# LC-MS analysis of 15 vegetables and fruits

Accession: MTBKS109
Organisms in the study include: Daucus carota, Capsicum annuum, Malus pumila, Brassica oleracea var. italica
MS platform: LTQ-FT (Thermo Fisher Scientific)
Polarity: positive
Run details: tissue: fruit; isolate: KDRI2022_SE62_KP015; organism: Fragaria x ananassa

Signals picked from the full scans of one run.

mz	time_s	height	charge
310.138	3642	1.5e4	-
1120.619	3645	8.9e3	-
1008.363	3648	1.7e4	-
962.246	3648	1.4e4	-
1008.606	3648	1.3e4	-
199.988	3651	1.1e4	-
846.064	3651	8.7e3	-
390.268	3651	6.3e3	-
489.356	3654	4.2e4	1
254.102	3654	6.2e3	-
325.212	3658	8.1e3	-
227.983	3662	6.0e3	-
224.012	3662	5.9e3	-
397.230	3666	4.1e3	-
568.109	3674	1.9e4	-
670.707	3678	8.0e3	-
289.092	3678	4.5e3	-
433.112	3681	9.2e3	-
270.097	3681	2.7e3	-
253.070	3684	4.4e3	-
314.269	3693	6.8e4	1
600.149	3693	9.0e3	-
951.268	3693	8.8e3	-
279.158	3693	4.2e3	-
325.112	3693	4.2e3	-
889.065	3696	1.9e4	-
661.285	3702	2.0e4	1
614.285	3702	1.5e4	-
381.242	3702	4.7e3	-
748.643	3705	1.5e4	-
196.017	3710	7.9e3	-
265.142	3710	3.6e3	-
846.070	3713	8.6e3	-
360.237	3717	4.5e3	-
290.268	3721	2.0e4	-
348.273	3721	9.2e3	-
295.226	3725	1.3e4	-
313.236	3725	8.4e3	-
411.197	3729	3.5e3	-
291.107	3736	5.4e3	-
